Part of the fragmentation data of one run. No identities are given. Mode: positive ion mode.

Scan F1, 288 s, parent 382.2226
strong (>30%): 382.218
medium (5-30%): 119.088 139.947 140.051 142.920 151.012 163.000 169.121 173.138 175.112 180.049 189.055 200.088 210.129 214.167 220.934 228.075 235.102 240.105 269.143 274.161 275.161 291.059 295.158 310.180 325.218 327.118 333.215 342.179 360.185 360.249 362.174 367.202 371.655 376.231 379.194

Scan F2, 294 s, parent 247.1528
strong (>30%): 107.044 123.027 125.057 135.051 139.059 144.095 147.114 150.052 151.072 154.074 159.117 161.016 162.008 165.026 168.997 175.037 175.145 177.057 177.093 179.070 179.105 186.896 191.106 195.114 202.163 203.160 205.115 205.165 219.142 219.178 220.928 227.090 231.121 245.099 245.133 245.190

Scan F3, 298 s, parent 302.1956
strong (>30%): 302.192
medium (5-30%): 98.026 107.090 114.034 128.048 131.098 133.092 140.053 151.041 161.130 166.066 171.120 176.015 229.128 242.873 285.235
weak (<5%): 101.058 134.098 136.113 143.087 146.109 148.108 187.179 194.048 227.174 233.122 239.042 240.988 260.145 277.062 287.204 287.235

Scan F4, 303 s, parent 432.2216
strong (>30%): 432.215
medium (5-30%): 148.073 152.053 162.101 167.065 168.049 179.083 180.083 181.084 231.127 239.095 264.105 273.183 276.119 292.939 297.117 297.189 302.157 318.138 322.126 346.155 351.116 354.140 360.124 370.206 371.152 372.161 375.116 381.219 399.228 414.210 415.212 416.210 417.198 430.238 430.274

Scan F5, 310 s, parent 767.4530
strong (>30%): 374.213 375.220 376.227 767.446
medium (5-30%): 123.025 125.044 131.086 134.099 137.038 140.056 166.068 171.115 175.106 178.068 181.092 182.091 193.088 204.083 205.088 216.138 220.068 246.138 262.165 277.163 290.155 291.157 316.169 324.173 344.206 345.207 345.268 356.203 377.274 392.225 623.273 636.356

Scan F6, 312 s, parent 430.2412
strong (>30%): 430.238
medium (5-30%): 259.127 275.103 376.231 400.228 428.179
weak (<5%): 135.121 146.104 153.061 163.096 177.060 182.127 195.067 196.077 214.981 217.116 226.950 232.898 238.087 245.078 257.102 271.158 289.296 304.125 322.145 346.993 351.135 361.194 362.212 366.193 383.235 402.980 405.177 407.171 427.227 428.298

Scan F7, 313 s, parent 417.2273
strong (>30%): 219.099 245.116 259.129 371.183 417.225
medium (5-30%): 121.023 178.095 179.070 198.103 199.075 205.080 207.098 215.105 218.122 220.095 227.103 235.088 260.135 261.139 271.128 285.144 286.147 287.165 313.174 314.185 315.154 325.206 330.177 353.172 354.174 357.201 372.188 383.214 384.215 385.234 414.199

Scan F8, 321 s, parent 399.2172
strong (>30%): 267.134 399.215
medium (5-30%): 97.070 135.121 148.031 153.066 154.052 159.077 166.066 178.070 181.092 207.094 218.129 220.109 224.107 225.118 239.141 240.102 268.138 299.171 310.174 319.176 322.341 324.199 341.205 351.199 353.173 354.185 360.196 368.182 371.226 374.213 381.205 382.218 388.184 397.197

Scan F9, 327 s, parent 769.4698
strong (>30%): 376.230 394.241 769.464
medium (5-30%): 142.039 143.075 149.040 164.824 166.071 193.105 194.094 229.157 243.171 245.135 247.160 262.160 277.167 292.172 328.207 344.201 344.253 345.201 346.207 357.203 358.220 360.231 374.212 375.221 377.232 378.225 395.250 412.184 444.207 670.394 672.398 749.450 767.445

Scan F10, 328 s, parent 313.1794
strong (>30%): 313.177
weak (<5%): 125.060 132.105 142.157 156.137 158.012 158.085 161.097 175.150 189.065 189.090 191.143 193.121 199.104 209.130 213.126 225.044 227.241 229.041 230.154 230.885 230.961 237.933 242.749 248.169 253.055 260.878 261.116 268.161 271.909 273.964 274.877 277.931 281.045 297.138 311.256

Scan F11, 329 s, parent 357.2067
strong (>30%): 105.074 134.095 150.040 174.140 229.117 326.195 357.202
medium (5-30%): 91.053 101.948 127.019 129.070 134.019 137.022 140.053 147.117 154.077 170.130 173.107 185.094 191.104 201.126 203.138 206.759 226.156 232.115 245.152 247.076 255.117 261.167 276.198 279.194 282.228 288.856 313.171 327.183 355.201

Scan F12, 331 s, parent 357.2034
strong (>30%): 53.021 92.070 93.060 117.068 125.042 127.024 129.068 135.107 140.051 141.065 146.097 157.099 171.084 204.112 211.114 212.113 214.170 218.185 221.117 235.132 236.082 243.097 246.182 251.178 255.149 279.190 295.000 295.171 302.153 304.670 308.916 314.189 326.192 328.208 333.201 341.131

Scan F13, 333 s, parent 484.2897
strong (>30%): 484.287
medium (5-30%): 101.082 137.096 143.067 161.089 162.066 174.086 206.064 225.058 251.090 254.079 296.167 316.175 322.211 323.212 343.155 353.233 354.229 355.242 357.203 358.217 366.245 367.904 381.153 383.147 396.679 399.220 401.167 404.263 405.258 415.216 416.221 417.228 422.274 439.203 481.336

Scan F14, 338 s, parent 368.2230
strong (>30%): 368.219
medium (5-30%): 103.050 109.101 129.069 129.093 132.093 135.116 137.043 139.040 146.100 166.030 172.830 189.076 191.148 197.963 221.123 248.147 266.154 273.144 283.315 286.305 289.173 291.188 292.936 310.219 321.131 324.765 324.923 325.195 327.211 332.050 345.212 354.073 357.229 365.252 366.200

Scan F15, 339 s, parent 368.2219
strong (>30%): 368.220
medium (5-30%): 287.121 366.205
weak (<5%): 93.071 118.058 129.098 171.104 179.115 183.118 189.041 191.071 194.096 211.150 212.154 219.115 224.921 227.097 228.175 237.077 257.153 261.148 273.178 275.078 287.159 288.197 289.089 293.205 311.222 326.189 326.223 336.139 349.201 350.260 352.192 357.220 365.209

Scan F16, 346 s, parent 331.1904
strong (>30%): 192.111 193.083 233.115 331.187
medium (5-30%): 119.087 133.099 137.050 145.061 181.084 185.092 191.104 203.100 221.113 227.139 232.142 234.120 273.146 273.179 313.177 314.181 329.181
weak (<5%): 121.023 121.101 123.041 152.083 164.918 165.125 177.087 185.132 194.086 199.121 204.083 209.118 221.158 245.151 274.150

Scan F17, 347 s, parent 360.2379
strong (>30%): 360.234
medium (5-30%): 64.990 107.071 109.061 117.070 137.061 139.054 142.055 148.115 149.107 153.053 165.097 167.090 191.104 193.024 200.043 202.132 215.106 222.169 230.199 237.037 294.850 313.177 324.230 326.194 328.214 345.182 358.218
weak (<5%): 173.083 187.010 202.905 209.098 219.118 238.108 253.159 301.234

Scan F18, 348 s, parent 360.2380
strong (>30%): 360.235
medium (5-30%): 100.042 114.034 135.083 135.114 140.051 141.067 147.116 153.053 163.071 166.063 177.123 180.070 180.102 181.094 188.915 189.084 190.079 195.782 196.113 201.168 207.094 211.152 215.191 217.154 234.114 248.968 268.063 274.158 280.165 283.208 311.187 321.173 325.191 327.230 358.217

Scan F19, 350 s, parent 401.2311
strong (>30%): 372.202 399.211 401.227
medium (5-30%): 105.073 149.062 150.997 152.051 159.119 161.095 162.099 192.088 238.049 254.070 257.182 258.098 259.132 278.079 279.076 286.177 289.056 307.128 321.064 327.147 340.174 341.036 342.176 343.067 345.209 350.662 353.171 355.187 355.719 359.219 376.232 381.214 399.310

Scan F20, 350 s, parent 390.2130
strong (>30%): 390.209
medium (5-30%): 106.081 131.087 145.094 147.114 149.020 170.114 173.126 180.084 181.052 182.042 183.117 205.066 208.066 229.096 231.143 232.106 237.084 243.140 246.094 249.113 271.086 273.145 283.322 288.152 306.665 310.146 312.189 343.196 344.192 359.175 360.204 362.212 372.199 376.231 388.193

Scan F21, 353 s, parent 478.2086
strong (>30%): 344.258 478.204
medium (5-30%): 129.064 130.074 145.100 148.108 165.110 174.090 188.103 226.955 230.196 254.076 267.112 269.175 272.214 296.901 300.047 301.369 344.203 345.247 348.225 353.792 377.189 391.169 433.820 446.290 449.293
weak (<5%): 100.092 185.132 214.167 262.226 264.937 281.108 326.866 332.979 403.163

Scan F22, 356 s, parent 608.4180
strong (>30%): 360.233 361.244
medium (5-30%): 97.014 131.084 145.101 151.075 153.061 158.962 159.045 163.022 175.111 177.105 194.129 199.023 247.160 249.179 290.156 313.177 324.162 325.141 333.192 358.214 360.109 360.290 362.232 398.207 430.287 431.841 493.096 509.517 521.228 541.282 560.117 587.302 605.260 605.324

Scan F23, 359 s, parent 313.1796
strong (>30%): 313.176
medium (5-30%): 109.065 144.095 149.134 156.069 161.099 169.111 172.932 174.072 175.109 184.891 205.128 226.075 234.955 239.178 245.136 255.747 260.874 261.260 265.180 270.162 308.843 311.160

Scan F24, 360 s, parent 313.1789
strong (>30%): 313.176
medium (5-30%): 165.126 311.165
weak (<5%): 109.060 135.047 135.083 137.089 146.068 155.089 161.120 163.083 175.076 179.115 187.105 197.991 205.117 229.069 231.136 236.094 236.159 241.149 242.932 242.976 247.138 268.258 275.223 275.887 288.153 298.226 310.142

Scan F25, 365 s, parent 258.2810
strong (>30%): 256.298 258.278
medium (5-30%): 95.086 98.067 150.953 157.008 157.098 159.116 173.130 174.135 185.126 187.114 188.149 189.101 190.082 199.143 201.136 202.016 208.959 213.165 214.161 238.049 238.077 238.952 239.181 241.271 242.997 256.165 256.264
weak (<5%): 123.115 124.080 133.098 145.029 169.106 215.167 239.150

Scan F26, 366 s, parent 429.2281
strong (>30%): 426.206 429.228
medium (5-30%): 100.008 112.108 121.061 148.993 161.094 166.063 174.035 188.100 192.982 193.079 220.059 226.955 250.075 260.161 271.128 278.110 296.133 307.229 312.121 313.128 344.258 349.396 351.288 364.123 366.237 367.230 368.229 383.221 389.201 390.988 401.233 425.519 427.210 427.296

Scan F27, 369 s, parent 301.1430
strong (>30%): 301.141
medium (5-30%): 129.066 145.065 185.132 223.110 255.173 257.032 258.254 258.276
weak (<5%): 97.069 105.072 117.070 133.099 135.058 141.068 143.082 145.104 157.102 161.105 161.919 191.834 212.920 215.177 216.045 219.808 220.180 225.119 225.878 230.171 232.257 245.074 257.996 258.223 263.072 293.349 299.139

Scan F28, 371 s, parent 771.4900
strong (>30%): 771.485
medium (5-30%): 119.086 169.067 185.118 205.086 226.956 232.103 238.025 250.137 254.946 262.927 263.136 284.865 301.169 328.210 344.198 344.248 345.253 351.057 354.168 358.219 373.230 376.235 389.247 400.208 445.274 462.223 489.233 525.175 561.730 635.090 664.134 676.914 767.558 768.458 769.457

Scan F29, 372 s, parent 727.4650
strong (>30%): 727.462
medium (5-30%): 93.067 111.083 132.998 153.063 176.142 199.091 217.078 231.173 293.151 300.178 300.209 325.214 363.114 376.822 387.122 419.177 420.228 724.432 725.176
weak (<5%): 104.041 107.061 186.081 222.142 226.950 263.069 302.940 313.139 316.101 390.230 399.217 419.119 428.214 513.267 557.211 601.373

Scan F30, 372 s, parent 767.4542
strong (>30%): 107.094 127.035 135.085 137.022 140.054 141.057 168.070 175.098 177.108 180.081 206.096 207.112 226.105 226.950 232.148 247.204 262.165 282.094 292.201 313.153 316.175 318.192 344.207 347.227 353.912 357.256 373.216 374.209 376.232 408.190 489.247 618.245 636.721 765.438 765.492 767.447

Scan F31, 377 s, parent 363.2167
strong (>30%): 361.237 363.213
medium (5-30%): 133.100 135.116 191.110 233.151 244.215 247.161 287.204 305.164 315.193 322.688 345.238 360.235
weak (<5%): 93.031 103.056 110.099 121.068 142.067 143.084 151.004 159.080 167.105 193.154 195.106 197.057 201.126 206.121 212.960 228.081 243.176 281.105 281.880 287.178 316.033 351.016

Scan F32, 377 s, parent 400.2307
strong (>30%): 400.227
medium (5-30%): 137.059 139.134 153.090 169.054 169.114 171.076 181.103 221.113 225.130 228.087 231.132 233.147 242.170 267.142 273.109 273.146 289.862 296.250 302.890 305.074 313.145 313.245 315.199 329.983 333.204 334.204 355.181 356.180 357.162 376.189 376.216 380.195 385.238 390.689 397.240

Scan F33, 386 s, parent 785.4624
strong (>30%): 344.255 785.461
medium (5-30%): 91.055 134.098 140.054 148.108 162.091 166.065 174.219 181.092 221.126 227.994 228.157 251.121 258.181 263.141 298.157 300.164 312.227 340.172 350.181 358.219 360.239 362.211 363.247 376.226 377.233 409.220 440.161 448.172 449.217 638.907 657.722 781.517 783.431 783.467

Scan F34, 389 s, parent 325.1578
strong (>30%): 325.157
medium (5-30%): 180.068 196.109 323.151 323.222
weak (<5%): 97.098 109.099 112.037 116.051 132.036 136.076 139.035 139.134 141.042 168.044 171.063 171.141 172.064 172.111 184.085 190.099 191.082 194.070 221.141 231.182 235.166 237.166 252.938 253.093 259.207 264.175 267.219 277.152 285.174 290.213 323.181

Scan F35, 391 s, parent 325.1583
strong (>30%): 325.157
medium (5-30%): 171.061 180.068 283.125
weak (<5%): 115.074 132.036 135.051 145.103 151.014 153.088 153.125 166.094 171.188 172.068 181.076 195.117 196.105 197.096 211.103 211.146 222.855 229.072 233.074 233.104 234.017 249.261 250.189 267.209 277.106 287.124 297.230 307.212 309.129 315.203 322.148 323.144

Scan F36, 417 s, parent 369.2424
strong (>30%): 369.240
medium (5-30%): 181.073 219.098 245.115 256.126 337.213
weak (<5%): 75.900 137.062 145.101 152.053 153.063 159.110 165.070 169.093 177.092 178.070 185.140 187.128 190.066 201.089 204.115 213.120 223.206 233.111 247.070 248.006 254.105 269.159 278.751 283.054 311.198 316.193 323.100 330.160 331.228 355.663

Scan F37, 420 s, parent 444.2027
strong (>30%): 444.200
medium (5-30%): 109.001 159.112 172.987 191.088 220.082 240.880 252.043 262.046 303.230 315.149 324.198 340.187 390.135 441.769
weak (<5%): 160.996 163.040 221.087 245.121 253.172 287.150 316.147 341.112 342.117 365.199 377.201 429.169 441.293 442.196

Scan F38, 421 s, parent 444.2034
strong (>30%): 444.198
medium (5-30%): 110.132 135.042 147.083 207.108 211.027 220.080 220.109 226.123 229.104 261.096 272.191 274.065 274.151 287.167 289.922 294.122 296.116 301.220 301.265 318.213 328.119 329.139 340.140 360.233 363.243 372.215 373.195 385.245 407.241 412.245 413.276 441.249 441.748 442.187 442.238

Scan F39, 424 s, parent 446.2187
strong (>30%): 446.213
medium (5-30%): 128.953 181.049 189.090 243.945 247.125 273.180 291.133 334.008 373.218 396.168 420.828 429.152 432.188 443.243 444.249
weak (<5%): 125.095 129.066 133.063 165.046 198.033 225.985 239.110 289.150 305.181 315.853 319.142 336.241 342.024 342.183 347.197 360.154 368.194 374.095 378.198 422.266

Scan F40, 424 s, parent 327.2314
strong (>30%): 327.229
medium (5-30%): 134.982 135.127 141.020 144.005 145.095 151.031 159.118 173.130 182.095 193.104 195.122 198.097 211.158 213.124 239.147 241.200 245.087 247.122 280.028 285.275 286.160 286.309 311.236 325.161

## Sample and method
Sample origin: Cyanobacteria
Mass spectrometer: maXis
Preparation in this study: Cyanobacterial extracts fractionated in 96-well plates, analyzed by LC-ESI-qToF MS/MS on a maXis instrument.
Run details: method: LC-ESI-qToF MS/MS, maXis
Project: Cyanobacteria
